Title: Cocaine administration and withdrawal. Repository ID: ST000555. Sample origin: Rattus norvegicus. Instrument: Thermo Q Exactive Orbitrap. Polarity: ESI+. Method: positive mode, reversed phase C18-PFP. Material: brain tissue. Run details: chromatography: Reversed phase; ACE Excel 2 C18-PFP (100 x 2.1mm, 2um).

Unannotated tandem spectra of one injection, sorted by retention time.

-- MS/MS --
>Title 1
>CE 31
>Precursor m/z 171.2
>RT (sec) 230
mass      rel. int.
72.1      106
89.1      999
124.1     36
125.2     58
153.1     82

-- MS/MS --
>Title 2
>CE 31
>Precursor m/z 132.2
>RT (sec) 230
mass      rel. int.
86.2      999

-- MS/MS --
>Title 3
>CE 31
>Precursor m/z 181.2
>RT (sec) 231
mass      rel. int.
132.3     40
133.2     585
134.1     999
135.2     236
149.0     97
160.9     21
162.0     39
163.0     39

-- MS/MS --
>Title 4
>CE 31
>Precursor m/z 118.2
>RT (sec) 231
mass      rel. int.
72.1      999
100.1     28

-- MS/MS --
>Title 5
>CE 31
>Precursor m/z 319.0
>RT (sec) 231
mass      rel. int.
141.2     302
149.1     113
150.2     107
151.3     116
167.2     227
181.1     86
188.2     211
212.0     90
213.8     104
221.2     119
233.2     84
244.0     83
259.3     200
260.2     85
262.3     90
263.3     215
272.1     456
273.2     266
274.1     213
276.3     204
277.2     160
278.2     88
283.4     96
287.1     128
288.1     113
289.4     150
290.1     162
291.4     94
292.2     92
298.2     101
299.5     89
300.2     931
301.2     999
302.2     288
309.0     203
319.3     85

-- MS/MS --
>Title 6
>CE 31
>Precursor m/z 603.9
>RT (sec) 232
mass      rel. int.
272.3     31
301.0     385
302.0     999
303.1     486
304.0     27
585.4     20

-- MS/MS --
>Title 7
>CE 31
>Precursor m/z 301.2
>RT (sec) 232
mass      rel. int.
133.1     750
134.1     999
135.1     24
270.2     36
271.2     118

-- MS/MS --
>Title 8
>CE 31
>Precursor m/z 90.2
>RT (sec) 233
mass      rel. int.
58.2      37
60.1      28
61.1      91
61.9      663
71.6      72
72.2      999
73.1      37

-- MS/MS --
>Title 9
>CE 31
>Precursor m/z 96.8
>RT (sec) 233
mass      rel. int.
55.3      535
67.1      364
68.1      260
69.1      999
79.0      994
97.0      216

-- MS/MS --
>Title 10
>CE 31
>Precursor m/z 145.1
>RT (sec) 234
mass      rel. int.
85.1      999
86.2      61
99.1      39
103.2     54
127.0     536

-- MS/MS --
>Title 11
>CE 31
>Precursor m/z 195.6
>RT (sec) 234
mass      rel. int.
89.1      32
133.0     39
134.2     40
135.2     36
137.1     53
138.2     36
149.1     130
150.1     712
151.0     53
153.1     26
154.1     108
163.1     999
164.0     310
167.1     41
168.1     23
177.1     168
178.1     110
179.1     28

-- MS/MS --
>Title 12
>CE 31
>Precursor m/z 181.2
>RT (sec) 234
mass      rel. int.
132.3     50
133.2     599
134.1     999
135.1     233
149.0     158
161.0     25
162.0     43
163.0     49

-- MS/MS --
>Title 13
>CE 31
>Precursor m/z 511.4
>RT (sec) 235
mass      rel. int.
177.1     46
199.1     23
207.5     44
221.0     76
229.5     104
243.1     40
251.6     130
265.1     41
273.7     160
295.1     40
295.8     100
309.1     28
317.4     65
339.5     44
361.3     25
405.6     22
427.9     21
449.4     23
450.2     44
458.9     145
472.1     21
480.8     108
493.6     75
494.3     999
502.8     100

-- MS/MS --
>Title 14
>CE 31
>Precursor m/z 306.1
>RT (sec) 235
mass      rel. int.
146.0     31
201.1     51
228.2     56
242.1     50
260.1     85
270.2     28
288.1     999
289.1     89

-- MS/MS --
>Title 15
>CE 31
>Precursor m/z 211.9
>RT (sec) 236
mass      rel. int.
85.1      31
86.2      30
105.1     41
107.3     36
111.1     51
125.2     41
127.2     44
137.1     45
139.0     36
141.3     76
149.1     569
150.2     75
151.1     90
152.1     89
153.1     36
155.2     41
163.0     57
165.2     126
166.2     196
167.1     110
168.0     46
169.1     121
170.1     57
175.1     148
176.2     51
177.1     77
179.0     190
180.1     90
181.0     68
182.3     57
183.2     190
184.1     89
193.1     999
194.1     437
195.1     170
196.1     39

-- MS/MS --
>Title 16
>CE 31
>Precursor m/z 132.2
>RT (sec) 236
mass      rel. int.
86.1      999

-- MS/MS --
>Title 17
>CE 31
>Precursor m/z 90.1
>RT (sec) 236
mass      rel. int.
58.1      27
61.0      83
62.0      580
72.1      999
73.0      54

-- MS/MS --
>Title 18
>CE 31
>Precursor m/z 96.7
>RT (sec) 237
mass      rel. int.
55.1      211
67.2      137
68.1      115
69.1      999
79.1      527

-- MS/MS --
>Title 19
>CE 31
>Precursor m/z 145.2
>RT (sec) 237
mass      rel. int.
85.1      999
86.2      61
99.2      38
103.1     49
127.0     537

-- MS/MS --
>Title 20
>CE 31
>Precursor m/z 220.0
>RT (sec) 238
mass      rel. int.
90.1      23
126.1     249
127.2     31
163.1     28
173.2     24
174.1     28
175.2     22
176.3     31
177.2     32
178.1     30
184.1     20
187.0     58
188.1     27
191.2     52
192.1     37
201.2     259
202.2     999
203.2     449

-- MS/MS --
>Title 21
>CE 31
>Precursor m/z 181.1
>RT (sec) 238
mass      rel. int.
132.2     38
133.2     656
134.2     999
135.1     242
149.0     139
161.0     23
162.0     35
163.1     54

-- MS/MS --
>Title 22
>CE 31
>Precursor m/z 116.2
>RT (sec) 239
mass      rel. int.
70.1      999
84.1      115

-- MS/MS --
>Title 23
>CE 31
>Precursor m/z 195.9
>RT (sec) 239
mass      rel. int.
134.2     26
135.2     25
137.1     33
149.1     26
150.2     31
151.1     34
153.2     20
154.2     58
163.3     220
164.0     999
168.2     24
177.1     71
178.1     86
179.2     32

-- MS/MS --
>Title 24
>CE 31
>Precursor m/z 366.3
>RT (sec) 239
mass      rel. int.
246.2     21
264.2     91
292.2     44
293.3     66
305.3     49
320.3     999
321.3     216
322.3     74

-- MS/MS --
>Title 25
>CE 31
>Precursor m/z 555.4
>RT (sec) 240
mass      rel. int.
177.1     59
199.2     47
207.5     56
221.1     131
229.6     131
230.2     21
243.2     105
251.5     227
265.1     61
272.5     26
273.6     176
282.2     22
295.4     143
296.1     24
309.0     46
317.0     40
317.7     87
339.6     50
353.2     40
361.6     32
383.4     45
397.1     26
405.7     30
427.6     20
449.6     51
471.6     38
480.8     28
485.1     21
493.6     42
494.3     45
502.8     184
516.3     36
524.9     189
538.3     999

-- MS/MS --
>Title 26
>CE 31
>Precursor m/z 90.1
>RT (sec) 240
mass      rel. int.
61.2      440
62.1      440
72.1      999
73.1      55
90.2      29

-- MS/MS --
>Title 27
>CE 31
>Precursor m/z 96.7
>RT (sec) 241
mass      rel. int.
55.2      368
67.3      79
69.3      999
79.2      602
97.1      219

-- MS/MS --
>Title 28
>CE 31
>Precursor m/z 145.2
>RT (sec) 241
mass      rel. int.
85.1      999
86.1      57
99.2      40
103.1     46
127.1     533

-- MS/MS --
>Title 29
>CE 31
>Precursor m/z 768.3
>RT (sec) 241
mass      rel. int.
399.3     86
512.5     39
516.4     23
521.5     529
522.5     24
525.2     28
555.5     114
556.4     28
569.0     31
574.8     294
576.0     31
578.1     447
579.2     134
580.2     32
617.3     36
622.6     115
623.4     25
631.4     999
632.5     32
643.4     25
680.8     45
683.4     65
690.2     52
700.8     26
707.3     293
708.4     46
712.8     49
718.6     37
724.5     157
725.2     50
730.2     29
730.9     25
752.3     25
753.4     27
756.0     24
756.6     178

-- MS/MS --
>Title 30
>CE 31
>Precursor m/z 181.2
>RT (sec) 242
mass      rel. int.
133.1     609
134.1     999
135.1     232
149.0     139
160.9     24
162.0     38
163.1     40

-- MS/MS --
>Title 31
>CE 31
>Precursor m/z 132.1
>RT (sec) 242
mass      rel. int.
86.1      999

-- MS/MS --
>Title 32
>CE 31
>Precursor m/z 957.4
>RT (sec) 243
mass      rel. int.
636.8     520
720.2     322
795.5     277
822.3     427
840.7     539
844.3     354
845.7     274
848.9     425
852.7     331
854.1     374
855.6     322
857.6     467
858.7     478
881.2     270
883.1     319
887.6     334
888.3     397
906.5     310
910.6     317
911.8     869
914.8     402
916.7     332
922.2     712
923.5     563
925.4     583
928.0     271
928.9     525
930.0     336
931.8     437
935.7     692
938.2     999
939.6     357
942.8     888
944.0     326
945.7     288
947.2     363

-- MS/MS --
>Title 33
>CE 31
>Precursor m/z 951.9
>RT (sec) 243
mass      rel. int.
489.7     38
538.0     805
541.4     110
628.0     403
637.1     999
669.5     64
670.4     79
693.2     121
693.8     381
725.2     239
726.0     56
734.3     83
739.4     60
743.0     48
782.0     112
790.8     468
791.5     165
815.4     45
826.4     38
839.7     44
858.6     67
880.8     80
883.0     73
889.5     68
890.2     170
895.3     71
898.3     252
900.7     39
907.0     484
907.8     214
909.0     39
912.3     247
913.3     84
929.9     76
937.4     42
939.6     155

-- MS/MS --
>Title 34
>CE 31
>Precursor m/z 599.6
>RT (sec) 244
mass      rel. int.
177.1     70
199.2     68
207.6     42
221.1     191
229.7     168
243.2     94
251.6     231
265.0     99
273.7     274
294.6     36
295.5     223
309.1     57
317.5     134
326.3     47
339.4     73
353.2     46
361.5     60
383.5     45
388.1     30
397.0     43
405.3     41
441.1     41
449.1     37
471.6     62
493.5     73
502.8     35
515.4     34
516.1     35
524.9     35
537.4     112
538.1     39
546.9     262
560.2     39
568.9     325
582.3     999
583.4     34

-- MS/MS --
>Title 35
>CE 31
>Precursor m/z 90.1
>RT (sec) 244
mass      rel. int.
57.4      27
61.0      131
61.9      465
72.0      999
73.1      45
90.2      39

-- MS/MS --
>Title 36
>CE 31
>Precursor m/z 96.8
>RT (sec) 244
mass      rel. int.
55.0      651
69.1      999
79.2      854
82.2      64

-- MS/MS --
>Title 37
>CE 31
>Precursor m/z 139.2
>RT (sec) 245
mass      rel. int.
69.1      999
70.1      26
83.1      91
95.1      56
97.2      36
121.1     195
139.1     53

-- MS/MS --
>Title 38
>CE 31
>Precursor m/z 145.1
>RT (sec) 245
mass      rel. int.
85.1      999
86.1      63
99.1      41
103.2     45
127.0     542

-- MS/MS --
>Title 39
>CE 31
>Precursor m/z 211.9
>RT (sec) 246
mass      rel. int.
119.2     46
147.2     21
149.1     61
151.1     42
160.2     34
165.0     31
166.1     20
169.1     21
179.1     35
180.1     22
183.2     25
193.1     178
194.2     125
195.1     999

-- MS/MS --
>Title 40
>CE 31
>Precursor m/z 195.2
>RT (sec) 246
mass      rel. int.
133.3     97
134.1     999
135.1     270
